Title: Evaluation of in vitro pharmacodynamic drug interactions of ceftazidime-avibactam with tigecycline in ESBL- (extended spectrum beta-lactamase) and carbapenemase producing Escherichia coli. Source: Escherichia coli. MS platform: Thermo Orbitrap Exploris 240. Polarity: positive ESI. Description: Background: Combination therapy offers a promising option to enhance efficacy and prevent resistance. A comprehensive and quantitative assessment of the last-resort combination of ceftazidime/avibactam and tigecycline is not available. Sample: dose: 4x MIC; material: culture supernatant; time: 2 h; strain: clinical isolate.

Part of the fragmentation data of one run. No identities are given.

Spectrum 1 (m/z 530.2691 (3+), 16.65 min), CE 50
m/z	Intensität
155.449	13
228.417	100
537.227	13
691.995	13
708.312	12

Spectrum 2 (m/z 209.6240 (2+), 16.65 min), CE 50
m/z	Intensität
60.640	14
70.065	76
84.045	24
84.081	32
141.684	15
170.334	17
181.097	21
228.410	100
236.471	18

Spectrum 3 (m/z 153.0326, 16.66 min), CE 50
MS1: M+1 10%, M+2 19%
m/z	Intensität
49.925	9
57.986	9
70.980	96
84.011	100
88.990	58
92.062	10
102.022	49
107.001	14
112.006	55
125.108	11
130.016	75
153.033	21

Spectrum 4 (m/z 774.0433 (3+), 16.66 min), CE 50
m/z	Intensität
187.302	24
210.543	22
228.411	100
352.151	23
366.614	29
752.703	57

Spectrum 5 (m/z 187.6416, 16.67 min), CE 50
m/z	Intensität
45.923	32
70.065	100
84.081	47
126.293	32
126.533	32

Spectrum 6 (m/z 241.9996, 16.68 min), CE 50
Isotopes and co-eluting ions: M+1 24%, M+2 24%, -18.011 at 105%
m/z	Intensität
84.081	98
85.039	39
86.096	65
141.102	55
177.868	33
218.983	50
225.160	100
232.842	31

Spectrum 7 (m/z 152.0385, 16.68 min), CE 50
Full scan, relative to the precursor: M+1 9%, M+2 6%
m/z	Intensität
56.049	12
67.020	15
68.982	44
69.983	98
82.014	26
83.014	100
86.993	24
87.993	77
100.025	16
101.025	46
105.004	11
106.004	10
110.008	13
111.010	79
128.019	21
129.020	96
152.036	17

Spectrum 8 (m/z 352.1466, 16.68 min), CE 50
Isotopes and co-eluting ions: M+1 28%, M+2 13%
m/z	Intensität
150.052	100
169.161	92
174.132	84
262.151	92

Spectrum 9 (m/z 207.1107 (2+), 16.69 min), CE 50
m/z	Intensität
53.242	12
56.050	13
84.044	62
84.081	46
108.715	12
110.071	100
125.268	11
130.050	14
142.866	13
184.593	11
187.163	12
228.423	52
257.715	11

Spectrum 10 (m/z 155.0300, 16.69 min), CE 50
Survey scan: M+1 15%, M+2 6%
m/z	Intensität
68.982	45
84.081	62
86.009	100
86.096	41
114.004	72
125.041	30
132.015	62

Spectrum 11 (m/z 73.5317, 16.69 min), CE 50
m/z	Intensität
56.049	100
56.058	35
57.033	48
61.870	10
63.555	9

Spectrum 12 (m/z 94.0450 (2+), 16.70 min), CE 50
m/z	Intensität
50.516	11
59.521	4
62.024	66
62.524	5
71.029	100
71.530	5
73.532	22
80.034	5
82.014	10
82.537	26
83.037	4
91.045	4
94.045	9

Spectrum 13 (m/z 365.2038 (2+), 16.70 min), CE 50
m/z	Intensität
80.665	23
84.081	68
84.530	22
93.256	24
111.106	22
116.463	23
119.022	22
127.087	36
136.852	20
147.176	23
155.213	23
165.779	23
228.419	100
285.571	26
593.409	28

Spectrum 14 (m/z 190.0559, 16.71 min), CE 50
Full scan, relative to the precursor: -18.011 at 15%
m/z	Intensität
79.876	58
79.997	59
97.013	98
143.019	70
162.061	85
187.084	65
190.056	100

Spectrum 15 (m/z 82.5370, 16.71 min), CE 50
m/z	Intensität
42.034	100
49.031	71
67.102	77

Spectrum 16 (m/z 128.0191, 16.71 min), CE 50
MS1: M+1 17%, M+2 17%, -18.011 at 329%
m/z	Intensität
44.836	7
55.499	7
56.050	7
83.068	9
84.081	100
108.244	7

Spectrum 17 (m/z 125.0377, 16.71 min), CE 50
m/z	Intensität
42.985	73
67.962	25
84.011	100
93.955	22
102.022	71

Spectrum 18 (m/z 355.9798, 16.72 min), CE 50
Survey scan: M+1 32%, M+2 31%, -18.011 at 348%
m/z	Intensität
126.020	94
129.029	100
197.135	88
237.993	94

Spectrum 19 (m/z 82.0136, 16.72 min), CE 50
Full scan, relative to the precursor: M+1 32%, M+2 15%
m/z	Intensität
51.772	90
76.813	100

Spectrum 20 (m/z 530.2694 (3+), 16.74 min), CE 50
m/z	Intensität
228.417	100
724.185	13

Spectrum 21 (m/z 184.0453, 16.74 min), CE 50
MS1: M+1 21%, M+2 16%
m/z	Intensität
70.065	100
136.046	13
145.821	16
154.035	14

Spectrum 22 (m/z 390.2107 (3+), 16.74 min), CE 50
m/z	Intensität
129.810	5
161.973	6
228.391	14
228.417	100
270.877	6
274.513	6
317.046	6
494.241	6
616.726	6
1004.190	6

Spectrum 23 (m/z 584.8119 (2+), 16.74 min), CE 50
m/z	Intensität
129.103	34
228.401	100
228.434	89
533.534	29
584.817	58
603.411	31
1059.581	32

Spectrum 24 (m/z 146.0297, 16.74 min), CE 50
m/z	Intensität
57.033	92
72.081	100
84.081	60
100.021	54

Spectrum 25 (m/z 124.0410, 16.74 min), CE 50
m/z	Intensität
41.988	66
83.015	81
100.023	44
101.026	100
119.912	31
124.040	68

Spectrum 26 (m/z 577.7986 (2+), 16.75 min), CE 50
m/z	Intensität
228.408	100
375.503	41
378.221	43
848.823	40

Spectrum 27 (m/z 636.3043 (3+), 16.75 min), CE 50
m/z	Intensität
180.046	23
228.402	100
228.434	84
1102.761	27

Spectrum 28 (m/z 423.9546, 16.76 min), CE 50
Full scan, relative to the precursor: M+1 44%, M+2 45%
m/z	Intensität
70.065	82
95.085	72
240.954	100
301.067	81
381.770	69

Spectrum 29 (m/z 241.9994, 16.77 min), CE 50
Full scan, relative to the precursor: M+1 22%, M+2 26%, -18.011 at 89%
m/z	Intensität
74.037	37
84.081	78
86.097	86
112.076	46
118.037	31
141.102	61
225.160	100
225.876	27

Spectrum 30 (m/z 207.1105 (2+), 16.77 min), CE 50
m/z	Intensität
54.463	12
84.045	15
84.081	26
98.158	13
110.071	45
124.978	14
228.412	100

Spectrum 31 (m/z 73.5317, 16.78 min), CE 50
m/z	Intensität
44.502	10
54.483	11
56.049	100
56.058	35
57.033	54
59.545	12
61.730	12
65.262	11
68.296	11

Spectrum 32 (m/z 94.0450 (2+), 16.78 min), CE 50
m/z	Intensität
48.932	4
49.101	4
50.516	7
59.521	5
62.024	87
62.524	4
67.022	4
71.029	100
71.530	8
73.532	19
82.014	9
82.537	29
83.038	4
89.425	4
94.045	6
97.515	4
99.779	4
146.236	4

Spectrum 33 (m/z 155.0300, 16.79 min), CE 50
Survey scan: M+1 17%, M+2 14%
m/z	Intensität
40.020	32
55.979	30
64.003	37
84.081	51
86.009	100
86.097	90
132.014	51

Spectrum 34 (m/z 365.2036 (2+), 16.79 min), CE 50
m/z	Intensität
84.081	31
103.057	9
127.087	18
129.103	13
134.098	9
138.199	9
228.412	100
349.975	9
362.471	9
421.589	9
429.427	9
447.229	10
608.659	9
637.816	10

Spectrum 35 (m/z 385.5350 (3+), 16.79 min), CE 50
m/z	Intensität
175.499	53
228.405	100
228.435	100
374.675	54
611.301	62

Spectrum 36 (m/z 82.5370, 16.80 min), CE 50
m/z	Intensität
42.034	100
48.755	92
57.653	78

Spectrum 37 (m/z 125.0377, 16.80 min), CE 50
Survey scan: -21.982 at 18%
m/z	Intensität
42.985	56
56.049	31
84.011	100
102.022	70

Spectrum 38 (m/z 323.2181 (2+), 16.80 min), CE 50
m/z	Intensität
84.081	55
95.921	10
129.103	10
214.458	10
228.402	100
228.434	87
438.891	11
480.871	10

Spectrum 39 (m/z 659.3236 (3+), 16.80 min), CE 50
m/z	Intensität
150.502	30
166.554	33
172.608	27
203.510	27
228.374	58
228.428	100
228.445	54
285.447	30
911.450	53
1903.142	31

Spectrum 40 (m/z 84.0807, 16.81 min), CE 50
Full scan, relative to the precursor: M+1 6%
m/z	Intensität
56.049	19
84.081	100

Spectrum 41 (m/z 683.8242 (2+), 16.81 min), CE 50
m/z	Intensität
175.495	24
208.910	22
228.400	60
228.431	100
701.328	25

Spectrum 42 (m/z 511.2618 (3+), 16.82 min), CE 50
m/z	Intensität
166.545	20
228.408	100
228.439	38
243.310	20
262.126	18
367.796	21
958.562	22
1006.571	20

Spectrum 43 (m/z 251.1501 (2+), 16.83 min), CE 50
m/z	Intensität
53.428	5
56.831	5
82.053	10
86.096	22
95.520	6
102.024	5
110.071	100
153.764	5
166.061	14
178.135	19
223.155	11
228.421	20
251.151	65
407.776	5

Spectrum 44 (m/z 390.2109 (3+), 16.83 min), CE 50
m/z	Intensität
149.153	5
228.391	8
228.417	100

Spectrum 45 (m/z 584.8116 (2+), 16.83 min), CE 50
m/z	Intensität
129.102	20
130.281	14
211.806	13
228.417	100
323.986	13
371.028	14
584.814	51

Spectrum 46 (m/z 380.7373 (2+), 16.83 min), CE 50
m/z	Intensität
84.081	18
90.011	7
113.703	7
116.164	8
173.769	7
210.990	8
214.067	8
228.412	100
228.443	19
604.730	9

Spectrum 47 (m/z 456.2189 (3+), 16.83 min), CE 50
m/z	Intensität
143.119	62
176.107	64
228.408	100
439.183	66
806.094	59

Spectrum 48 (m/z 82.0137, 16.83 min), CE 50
m/z	Intensität
45.871	83
47.400	100
48.744	88
79.745	95

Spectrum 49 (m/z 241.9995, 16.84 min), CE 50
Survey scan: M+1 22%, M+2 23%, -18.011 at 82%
m/z	Intensität
84.081	69
86.096	48
141.103	54
197.164	28
225.160	100

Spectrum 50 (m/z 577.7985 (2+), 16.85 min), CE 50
m/z	Intensität
127.086	22
129.103	33
174.940	22
214.413	22
228.413	100
331.702	25
577.799	27
747.837	28
1092.901	26

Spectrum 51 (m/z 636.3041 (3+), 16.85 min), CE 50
m/z	Intensität
153.459	33
198.065	27
228.415	100
245.369	26
265.872	28
650.175	29

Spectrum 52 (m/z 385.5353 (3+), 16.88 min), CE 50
m/z	Intensität
129.102	31
166.023	26
228.422	100
296.382	25
372.241	28
533.140	27
741.891	27
1154.441	29

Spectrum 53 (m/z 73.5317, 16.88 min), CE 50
m/z	Intensität
56.049	100
56.058	39
57.033	57
57.069	9

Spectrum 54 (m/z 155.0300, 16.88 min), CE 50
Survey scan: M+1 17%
m/z	Intensität
84.081	56
86.009	47
86.097	100

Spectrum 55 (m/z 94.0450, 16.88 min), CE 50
m/z	Intensität
53.019	9
62.024	63
66.024	8
71.029	100
77.075	6
91.013	8
91.076	6

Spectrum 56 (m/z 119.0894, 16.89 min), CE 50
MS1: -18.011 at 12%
m/z	Intensität
43.579	38
44.060	33
62.776	43
73.084	100
90.240	35
94.625	46

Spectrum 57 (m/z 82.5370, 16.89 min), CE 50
m/z	Intensität
42.034	100
53.536	71

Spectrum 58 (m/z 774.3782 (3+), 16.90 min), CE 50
m/z	Intensität
166.735	24
228.364	32
228.422	100
228.444	41
228.501	32
383.406	21
752.717	26

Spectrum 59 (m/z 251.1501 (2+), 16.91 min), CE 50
m/z	Intensität
82.053	16
83.828	5
86.097	18
90.354	5
95.060	7
97.460	6
110.071	100
125.796	5
166.061	13
178.134	19
223.155	10
228.405	67
228.437	29
234.123	7
251.150	45
437.356	5

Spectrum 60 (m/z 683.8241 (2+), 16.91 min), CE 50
m/z	Intensität
143.118	65
220.292	41
228.403	92
228.433	69
485.747	100
517.748	42
573.290	48
574.660	40
957.588	39
1340.722	36

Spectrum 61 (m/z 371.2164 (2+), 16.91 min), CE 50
m/z	Intensität
84.081	69
96.635	15
110.072	28
112.342	15
129.103	24
131.295	17
135.642	15
155.360	15
178.662	16
228.417	100
317.499	15
331.230	16

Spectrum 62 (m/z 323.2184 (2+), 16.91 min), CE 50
m/z	Intensität
78.139	15
84.081	92
91.147	16
119.791	12
216.251	13
228.424	100
520.942	14

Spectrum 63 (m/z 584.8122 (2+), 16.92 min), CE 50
m/z	Intensität
129.103	28
141.147	17
187.108	23
228.425	100
341.325	16
584.813	55
1079.693	19

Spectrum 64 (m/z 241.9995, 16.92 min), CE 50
m/z	Intensität
79.919	27
84.081	71
85.040	26
86.096	60
141.103	39
152.143	31
197.164	28
225.161	100

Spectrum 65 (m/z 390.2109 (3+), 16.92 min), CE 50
m/z	Intensität
134.444	8
228.412	100
239.755	7
280.411	7
477.767	15
491.762	12

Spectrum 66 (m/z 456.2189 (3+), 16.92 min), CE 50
m/z	Intensität
143.119	16
149.188	12
228.417	100
870.512	13

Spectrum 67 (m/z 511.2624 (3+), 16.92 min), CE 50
m/z	Intensität
228.418	100
240.017	13
701.841	12

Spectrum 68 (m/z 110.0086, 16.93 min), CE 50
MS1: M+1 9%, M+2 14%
m/z	Intensität
68.982	100
73.898	28
82.014	50
86.993	62
106.990	26

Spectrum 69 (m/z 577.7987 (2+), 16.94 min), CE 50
m/z	Intensität
127.087	22
148.564	13
228.394	28
228.424	100
234.867	14
745.115	19
848.878	13
1030.561	15

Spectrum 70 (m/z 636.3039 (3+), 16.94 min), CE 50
m/z	Intensität
214.657	19
228.418	100
265.682	20
290.230	21
768.380	22
981.686	21
1046.472	19

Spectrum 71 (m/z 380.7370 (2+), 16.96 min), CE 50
m/z	Intensität
84.081	64
123.818	15
129.103	25
173.054	17
187.920	19
228.397	31
228.428	100
257.099	15

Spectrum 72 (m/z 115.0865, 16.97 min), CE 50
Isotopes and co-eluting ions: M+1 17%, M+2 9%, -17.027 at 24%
m/z	Intensität
70.065	100
95.137	3
97.076	5
112.455	3
115.087	14

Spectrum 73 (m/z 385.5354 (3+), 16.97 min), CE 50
m/z	Intensität
129.103	23
228.418	100
461.786	23
617.773	21
830.475	25

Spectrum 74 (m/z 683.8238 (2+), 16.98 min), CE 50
m/z	Intensität
143.118	35
171.075	24
191.716	21
195.087	20
228.408	100
485.748	40
517.745	32
573.291	27
909.382	24
970.489	36
1120.615	21
